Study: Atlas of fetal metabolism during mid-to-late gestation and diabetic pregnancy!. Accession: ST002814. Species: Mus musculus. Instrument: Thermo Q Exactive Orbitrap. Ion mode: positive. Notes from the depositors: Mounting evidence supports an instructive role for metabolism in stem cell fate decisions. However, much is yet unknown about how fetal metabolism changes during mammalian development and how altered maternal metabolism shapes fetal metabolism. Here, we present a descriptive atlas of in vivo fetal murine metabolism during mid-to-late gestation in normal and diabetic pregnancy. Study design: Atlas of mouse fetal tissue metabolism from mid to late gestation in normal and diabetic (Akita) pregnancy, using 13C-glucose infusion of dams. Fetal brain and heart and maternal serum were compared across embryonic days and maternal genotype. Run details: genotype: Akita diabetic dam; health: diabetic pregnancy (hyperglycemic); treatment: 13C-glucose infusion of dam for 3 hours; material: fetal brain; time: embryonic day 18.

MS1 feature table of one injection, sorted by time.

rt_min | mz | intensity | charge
1.96 | 158.117 | 1.2e5 | -
1.96 | 218.138 | 1.1e5 | -
1.96 | 117.091 | 9.4e4 | -
1.96 | 186.112 | 6.3e4 | -
2.01 | 252.143 | 1.8e5 | -
2.01 | 174.112 | 1.7e5 | -
2.01 | 217.106 | 1.3e5 | -
2.01 | 204.122 | 1.2e5 | -
2.01 | 217.154 | 1.1e5 | -
2.01 | 189.113 | 1.0e5 | -
2.01 | 171.101 | 8.5e4 | -
2.01 | 657.231 | 8.3e4 | -
2.01 | 192.191 | 7.2e4 | -
2.06 | 194.117 | 1.6e5 | -
2.06 | 376.340 | 1.2e5 | -
2.06 | 383.325 | 1.1e5 | -
2.06 | 260.185 | 7.7e4 | -
2.06 | 452.383 | 7.1e4 | -
2.06 | 112.087 | 6.8e4 | -
2.11 | 282.146 | 1.8e5 | -
2.11 | 251.102 | 9.7e4 | -
2.11 | 283.251 | 6.2e4 | -
2.11 | 320.234 | 4.5e4 | -
2.16 | 168.122 | 9.6e4 | -
2.16 | 130.086 | 7.8e4 | -
2.16 | 207.123 | 4.4e4 | -
2.22 | 192.068 | 1.6e5 | -
2.22 | 222.052 | 1.5e5 | -
2.22 | 151.096 | 1.3e5 | -
2.22 | 125.071 | 9.4e4 | -
2.22 | 180.065 | 8.1e4 | -
2.22 | 171.120 | 4.1e4 | -
2.27 | 208.154 | 1.5e5 | -
2.27 | 100.076 | 8.8e4 | -
2.27 | 212.083 | 7.9e4 | -
2.27 | 518.319 | 5.5e4 | -
2.27 | 134.081 | 4.4e4 | -
2.27 | 173.128 | 4.3e4 | -
2.27 | 172.152 | 3.7e4 | -
2.27 | 200.127 | 2.7e4 | -
2.27 | 590.358 | 2.1e4 | -
2.32 | 579.366 | 4.6e4 | -
2.32 | 135.066 | 2.6e4 | -
2.32 | 159.101 | 2.2e4 | -
2.38 | 282.150 | 1.3e5 | -
2.38 | 190.049 | 7.6e4 | -
2.38 | 212.059 | 7.1e4 | -
2.38 | 212.013 | 6.3e4 | -
2.38 | 509.183 | 6.3e4 | -
2.38 | 146.072 | 4.1e4 | -
2.38 | 296.097 | 3.6e4 | -
2.38 | 191.110 | 3.2e4 | -
2.38 | 146.165 | 2.5e4 | -
2.38 | 301.105 | 2.2e4 | -
2.38 | 224.127 | 1.8e4 | -
2.38 | 152.070 | 1.8e4 | -
2.38 | 176.128 | 1.8e4 | -
2.43 | 144.065 | 1.2e5 | 1
2.43 | 204.122 | 9.3e4 | -
2.43 | 86.060 | 8.5e4 | -
2.43 | 174.021 | 6.4e4 | -
2.43 | 282.341 | 5.1e4 | -
2.43 | 354.283 | 3.4e4 | -
2.43 | 176.037 | 2.2e4 | -
2.43 | 81.045 | 1.9e4 | -
2.43 | 280.161 | 1.8e4 | -
2.48 | 445.163 | 7.4e4 | -
2.48 | 150.058 | 5.9e4 | -
2.48 | 161.091 | 5.7e4 | -
2.48 | 212.176 | 5.2e4 | -
2.48 | 127.050 | 4.8e4 | -
2.48 | 212.010 | 3.5e4 | -
2.48 | 214.252 | 2.5e4 | -
2.48 | 223.117 | 2.1e4 | -
2.48 | 290.268 | 1.9e4 | -
2.54 | 146.980 | 1.4e5 | -
2.54 | 213.093 | 5.6e4 | -
2.54 | 404.325 | 5.3e4 | 1
2.54 | 124.052 | 5.1e4 | -
2.54 | 332.330 | 4.4e4 | -
2.54 | 102.055 | 4.2e4 | -
2.54 | 154.990 | 3.2e4 | -
2.54 | 128.953 | 3.2e4 | -
2.54 | 262.023 | 1.5e4 | -
2.59 | 154.049 | 5.8e4 | -
2.59 | 123.060 | 5.2e4 | -
2.59 | 123.019 | 5.0e4 | -
2.59 | 170.092 | 4.6e4 | -
2.59 | 243.096 | 3.4e4 | -
2.59 | 124.096 | 3.1e4 | -
2.59 | 247.172 | 2.4e4 | -
2.59 | 145.097 | 1.8e4 | -
2.59 | 175.047 | 1.8e4 | -
2.59 | 177.065 | 1.5e4 | -
2.64 | 160.096 | 1.2e5 | -
2.64 | 162.112 | 2.0e4 | -
2.64 | 446.166 | 1.3e4 | -
2.64 | 261.144 | 1.2e4 | -
2.70 | 212.032 | 2.1e4 | -
2.70 | 272.149 | 1.3e4 | -
2.75 | 250.092 | 1.8e5 | 1
2.75 | 234.133 | 7.7e4 | -
2.75 | 147.076 | 6.0e4 | -
2.75 | 244.153 | 2.5e4 | -
2.75 | 154.086 | 1.1e4 | -
2.81 | 212.086 | 8.6e4 | -
2.81 | 209.068 | 5.2e4 | -
2.81 | 189.123 | 5.0e4 | -
2.81 | 233.091 | 3.1e4 | -
2.81 | 212.073 | 3.0e4 | -
2.81 | 216.066 | 2.6e4 | -
2.81 | 222.079 | 1.9e4 | -
2.81 | 206.047 | 1.9e4 | -
2.81 | 251.053 | 1.9e4 | -
2.81 | 269.160 | 1.6e4 | -
2.81 | 144.927 | 1.5e4 | -
2.81 | 166.974 | 1.4e4 | -
2.81 | 159.076 | 1.2e4 | -
2.81 | 194.098 | 1.1e4 | -
2.86 | 304.298 | 3.5e4 | -
2.86 | 212.177 | 3.3e4 | -
2.86 | 115.050 | 2.3e4 | -
2.86 | 269.148 | 2.2e4 | -
2.86 | 178.053 | 1.7e4 | -
2.86 | 155.070 | 1.2e4 | -
2.92 | 212.090 | 1.7e5 | -
2.92 | 219.133 | 5.1e4 | -
2.92 | 212.131 | 4.1e4 | -
2.92 | 174.075 | 3.0e4 | -
2.92 | 282.333 | 2.7e4 | -
2.92 | 260.160 | 2.5e4 | -
2.92 | 167.073 | 1.3e4 | -
2.98 | 168.065 | 8.0e4 | -
2.98 | 154.060 | 3.8e4 | -
2.98 | 308.084 | 2.1e4 | -
2.98 | 252.048 | 2.0e4 | -
2.98 | 266.138 | 1.4e4 | -
2.98 | 109.032 | 1.4e4 | -
3.03 | 286.102 | 1.1e5 | 1
3.03 | 256.058 | 4.8e4 | -
3.03 | 462.149 | 3.4e4 | -
3.03 | 204.086 | 3.1e4 | -
3.03 | 309.325 | 3.0e4 | -
3.03 | 113.034 | 2.8e4 | -
3.03 | 297.143 | 2.4e4 | -
3.03 | 229.081 | 2.0e4 | -
3.03 | 168.101 | 1.9e4 | -
3.03 | 113.071 | 1.8e4 | -
3.03 | 223.107 | 1.7e4 | -
3.03 | 136.075 | 1.2e4 | -
3.03 | 186.221 | 9.4e3 | -
3.09 | 206.080 | 9.9e4 | -
3.09 | 169.060 | 9.7e4 | -
3.09 | 217.118 | 6.5e4 | -
3.09 | 220.032 | 3.8e4 | -
3.09 | 208.190 | 3.2e4 | -
3.09 | 305.084 | 2.3e4 | -
3.09 | 206.066 | 2.1e4 | -
3.09 | 254.101 | 1.7e4 | -
3.09 | 232.117 | 1.5e4 | -
3.09 | 180.087 | 1.5e4 | -
3.09 | 148.133 | 1.5e4 | -
3.09 | 143.154 | 1.5e4 | -
3.09 | 150.054 | 1.4e4 | -
3.09 | 339.620 | 1.4e4 | -
3.09 | 128.107 | 1.3e4 | -
3.09 | 266.105 | 1.1e4 | -
3.09 | 122.060 | 1.1e4 | -
3.14 | 151.061 | 1.7e5 | 1
3.14 | 312.129 | 8.6e4 | 1
3.14 | 164.091 | 1.8e4 | -
3.14 | 240.101 | 1.5e4 | -
3.14 | 118.122 | 1.4e4 | -
3.14 | 211.169 | 9.4e3 | -
3.19 | 453.186 | 1.2e5 | 1
3.19 | 220.082 | 6.3e4 | -
3.19 | 224.091 | 4.4e4 | -
3.19 | 377.144 | 3.1e4 | -
3.19 | 240.170 | 1.3e4 | -
3.19 | 212.122 | 1.2e4 | -
3.25 | 258.073 | 1.2e5 | 1
3.25 | 220.127 | 5.7e4 | -
3.25 | 118.068 | 1.4e4 | -
3.25 | 475.168 | 1.4e4 | -
3.25 | 180.044 | 1.2e4 | -
3.25 | 225.089 | 1.1e4 | -
3.25 | 186.185 | 1.0e4 | -
3.25 | 112.076 | 9.9e3 | -
3.30 | 220.108 | 8.8e4 | -
3.30 | 150.112 | 6.7e4 | -
3.30 | 220.204 | 4.7e4 | -
3.30 | 220.028 | 3.7e4 | -
3.30 | 220.092 | 3.1e4 | -
3.30 | 212.010 | 3.1e4 | -
3.30 | 220.072 | 3.0e4 | -
3.30 | 220.161 | 2.7e4 | -
3.30 | 212.070 | 2.4e4 | -
3.30 | 74.060 | 2.3e4 | -
3.30 | 193.001 | 1.5e4 | -
3.30 | 191.102 | 1.2e4 | -
